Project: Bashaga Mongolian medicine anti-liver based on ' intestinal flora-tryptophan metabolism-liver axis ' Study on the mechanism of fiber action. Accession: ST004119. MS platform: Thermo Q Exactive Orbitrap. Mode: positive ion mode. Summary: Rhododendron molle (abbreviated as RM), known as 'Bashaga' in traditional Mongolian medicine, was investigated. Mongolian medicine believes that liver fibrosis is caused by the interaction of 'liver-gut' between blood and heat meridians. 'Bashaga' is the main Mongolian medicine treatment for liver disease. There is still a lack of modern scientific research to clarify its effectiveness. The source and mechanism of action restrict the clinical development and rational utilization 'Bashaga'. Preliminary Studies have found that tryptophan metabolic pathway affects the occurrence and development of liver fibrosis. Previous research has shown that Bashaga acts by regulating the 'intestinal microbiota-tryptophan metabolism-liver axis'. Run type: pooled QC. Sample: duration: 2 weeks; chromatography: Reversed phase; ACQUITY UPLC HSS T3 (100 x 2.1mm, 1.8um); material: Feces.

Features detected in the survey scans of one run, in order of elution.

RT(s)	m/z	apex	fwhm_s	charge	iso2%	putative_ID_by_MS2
216	422.2756	3.0e6	9	1	-
216	369.2256	2.9e6	13	1	-
218	373.1287	5.8e6	11	1	-
218	408.1657	3.8e6	11	-	-
220	401.3379	5.1e6	11	1	-	C22H45N2O4+
220	441.2024	5.0e6	6	1	-
220	393.2752	3.0e6	13	-	-	C22H37N2O4+
220	299.1281	2.9e6	9	-	-	C18H19O4+
222	377.2803	7.6e6	9	1	-	C22H37N2O3+
222	367.2101	2.9e6	19	1	-
224	148.0759	9.1e6	6	-	-
226	395.2908	3.5e7	11	1	-	C22H39N2O4+
226	246.2431	1.4e7	9	1	-	C14H32NO2+
226	315.1229	2.7e6	9	-	-	C18H19O5+
229	399.3221	5.2e6	11	1	-	C22H43N2O4+
229	290.2692	4.6e6	9	-	-
229	146.0603	2.7e6	9	-	-	C9H8NO+
229	130.0655	2.5e6	11	-	-
229	176.0709	2.5e6	6	-	-
231	285.0759	7.4e6	9	-	-
231	327.2320	4.2e6	11	1	-
231	345.2427	4.1e6	11	1	-	C22H33O3+
231	375.3220	2.6e6	15	1	-	C20H43N2O4+
233	379.2955	1.5e8	9	1	3	C22H39N2O3+
233	383.3268	1.8e7	9	1	-	C22H43N2O3+
233	365.3164	4.7e6	9	-	-
233	351.2532	2.6e6	11	1	-	C21H35O4+
235	200.2375	2.0e9	9	1	1	C13H30N+
235	361.2850	8.9e6	11	1	-	C22H37N2O2+
235	359.3270	5.3e6	9	-	-
235	180.1022	4.6e6	11	-	-	C10H14NO2+
235	169.9776	3.5e6	109	-	-
237	200.2477	5.7e6	9	-	-
239	389.2686	1.1e7	9	1	-	C24H37O4+
239	371.2582	7.9e6	9	1	-
239	353.2476	3.5e6	9	1	-
239	427.2668	3.2e6	9	-	-
239	397.3067	2.5e6	19	1	-
241	293.2111	4.7e6	13	1	-
241	311.2217	3.3e6	9	1	-	C18H31O4+
241	408.3949	2.9e6	9	1	-
241	164.1073	2.5e6	9	-	-	C10H14NO+
244	307.2018	3.3e7	9	1	-
244	329.1837	4.6e6	6	-	-
248	381.3113	2.4e7	11	1	2
248	385.3427	8.8e6	9	1	-	C22H45N2O3+
257	243.1018	3.4e6	9	-	-	Equol, C15H14O3 [M+H]+
257	249.1850	2.5e6	11	-	-	C16H25O2+
259	373.2738	1.8e7	9	1	3
259	355.2632	1.1e7	9	1	-	C24H35O2+
259	102.0344	8.3e6	22	-	-
259	299.1279	8.3e6	9	1	-	C18H19O4+
259	281.1173	3.5e6	9	-	-	C18H17O3+
259	333.2425	2.6e6	15	1	-	C21H33O3+
261	274.2741	1.4e8	9	1	1
261	130.1593	2.7e7	11	-	-
261	111.0396	3.3e6	24	-	-
263	318.3004	3.3e7	9	1	-
263	228.2688	8.0e6	9	1	-	C15H34N+
263	290.2691	6.2e6	9	-	-
263	230.2480	4.9e6	9	-	-
263	261.1487	3.8e6	9	-	-	C16H21O3+
263	250.1122	3.0e6	9	-	-	C11H16N5S+
270	124.0873	1.5e7	9	1	-
270	329.2476	5.6e6	11	1	-	C22H33O2+
270	279.2320	3.9e6	15	1	-
270	297.2426	3.4e6	20	1	-
276	102.0344	5.8e6	61	-	-
276	302.2691	4.8e6	9	-	-
281	124.0872	3.1e7	9	1	-
283	242.2843	2.8e6	7	-	-
287	112.0184	3.6e6	85	-	-
294	149.0236	6.5e6	44	-	-
294	423.3218	6.1e6	9	1	-	C24H43N2O4+
294	457.3314	3.7e6	9	1	-
294	389.2688	2.8e6	11	1	-
294	480.3147	2.5e6	9	1	-
302	330.2641	5.1e6	9	1	-	C18H36NO4+
307	139.9881	5.0e6	79	-	-
309	375.2895	4.4e6	15	1	3
309	367.3321	2.9e6	11	-	-	C22H43N2O2+
311	302.3055	3.2e7	9	1	-
311	130.1593	1.9e7	53	-	-
311	318.3004	8.2e6	9	1	-
314	270.3157	6.3e7	9	1	-	C18H40N+
314	124.0873	8.3e6	9	-	-
314	346.3319	5.3e6	7	1	-
314	300.2899	4.4e6	11	1	-
316	357.2790	3.7e8	11	1	4
316	339.2685	1.2e7	9	1	-
316	221.1538	9.6e6	9	1	-	C14H21O2+
316	373.2010	7.0e6	6	1	-
316	288.2899	5.8e6	13	1	-
316	161.1327	4.6e6	9	1	-	C12H17+
316	391.2116	4.5e6	6	-	-
316	275.2008	3.5e6	11	1	-	C18H27O2+
316	182.9854	3.1e6	37	1	-
316	471.3472	3.0e6	9	1	-
322	407.3271	2.5e6	9	-	-
324	619.3465	1.1e7	11	1	8
324	595.3491	4.1e6	13	1	-
326	270.3157	2.5e8	9	1	2	C18H40N+
326	597.3646	5.6e7	11	1	7
326	180.1021	6.3e6	11	1	-	C10H14NO2+
326	471.3473	2.9e6	9	1	-
331	282.2793	1.8e7	9	1	-
331	300.2899	1.1e7	9	1	-
333	124.0873	2.6e7	7	-	-
333	470.2964	5.5e6	9	1	-
333	135.0807	4.6e6	7	1	-	C9H11O+
333	286.2742	4.2e6	17	-	-
335	391.2843	2.7e7	9	1	4
337	373.2739	7.5e6	20	1	4
340	355.2633	5.0e6	15	1	-	C24H35O2+
342	297.2427	3.6e6	9	1	-
342	279.2321	3.2e6	9	1	-
344	302.3056	1.9e7	9	1	2
344	299.2583	5.9e6	13	1	3	C18H35O3+
344	263.2372	4.1e6	13	1	-
344	421.3065	2.5e6	9	1	-
348	425.3416	2.8e6	11	1	-	C29H45O2+
350	311.1854	3.7e6	9	1	-
353	357.2790	1.3e7	15	1	4
353	112.0184	4.0e6	22	-	-
353	457.3316	3.0e6	9	1	-	C29H45O4+
355	426.2616	1.5e7	9	1	3
355	139.9881	7.2e6	48	-	-
357	298.3470	1.4e7	13	1	-	C20H44N+
359	124.0873	6.8e6	11	-	-
361	391.2842	1.1e7	11	1	-
361	373.2738	7.1e6	11	1	-
361	355.2631	4.6e6	11	1	-	C24H35O2+
364	376.2594	2.5e7	11	1	3
364	300.2898	1.8e7	9	1	2
364	393.2859	1.3e7	11	1	3
366	270.3156	2.1e7	11	1	2	C18H40N+
366	440.2774	1.4e7	9	1	4
366	316.3212	6.0e6	9	1	-
366	439.3571	5.0e6	9	1	-
366	398.2415	4.2e6	11	1	-
366	299.2582	3.2e6	9	1	-
366	323.2218	3.2e6	6	1	-
366	421.3174	3.2e6	9	1	-
366	409.3428	3.0e6	9	1	-	C24H45N2O3+
368	415.2116	6.7e7	9	1	-
368	130.1593	2.6e7	11	1	-
368	437.1936	2.1e7	9	1	-
368	528.3381	1.3e7	9	1	5	C24H50NO11+
368	432.2383	1.1e7	9	1	-
368	460.2695	7.7e6	9	-	-	C26H38NO6+
368	330.3368	5.9e6	6	1	-	C20H44NO2+
368	119.0859	5.1e6	9	1	-
368	102.0344	4.9e6	78	-	-
376	297.2426	9.2e6	9	1	-
376	286.3105	4.7e6	9	1	-
376	542.3174	4.4e6	11	1	-
376	279.2321	4.0e6	11	1	-
376	337.2351	3.3e6	9	1	-
376	111.0396	2.5e6	122	-	-
381	443.3523	7.4e6	15	1	6	C29H47O3+
383	183.0807	3.3e7	11	1	1
383	441.3364	1.2e7	9	1	-
383	314.3054	8.1e6	9	1	-	C19H40NO2+
383	459.3471	7.1e6	9	1	-	C29H47O4+
383	423.3258	3.7e6	9	1	-
383	452.2774	3.2e6	13	1	3	LPE 16:1, C21H42NO7P [M+H]+
383	118.0655	3.0e6	11	-	-
387	425.3416	6.1e6	17	1	4	C29H45O2+
389	284.2949	6.2e6	13	1	2
392	209.1538	4.5e6	9	1	-	C13H21O2+
394	440.2774	8.8e7	9	1	3
394	422.2665	2.8e6	9	1	-
394	478.2932	2.6e6	9	1	-
396	427.3573	1.2e7	9	1	-	C29H47O2+
396	409.3467	3.1e6	9	1	-	C29H45O+
403	586.3798	5.0e6	15	1	7
407	478.2932	9.7e6	9	1	-
407	441.3366	4.8e6	11	1	-	C29H45O3+
409	357.2790	3.3e8	9	1	3
409	785.5925	7.5e7	9	1	15
409	339.2685	2.3e7	9	1	2
409	298.3106	1.3e7	9	1	-	C19H40NO+
409	807.5744	1.2e7	9	-	-
409	500.2598	1.1e7	9	-	-
409	604.3246	9.5e6	9	1	-	C34H47NNaO7+
409	375.2896	9.4e6	9	1	-
409	600.3586	6.7e6	6	1	-
409	531.2732	5.0e6	9	1	36
409	321.2578	3.5e6	9	1	-
409	415.2818	3.3e6	9	-	-
409	146.0602	3.3e6	9	1	-
409	215.1797	3.1e6	9	1	-
409	243.2109	3.0e6	9	-	-
409	582.3427	2.9e6	11	1	-
409	192.0657	2.6e6	9	-	-
411	351.2532	3.0e6	15	-	-	C21H35O4+
413	520.3402	2.1e7	9	1	5	LPC 18:2, C26H50NO7P [M+H]+
413	373.2739	8.7e6	9	1	-
413	355.2634	8.1e6	9	1	32
416	149.0963	3.8e6	9	1	-
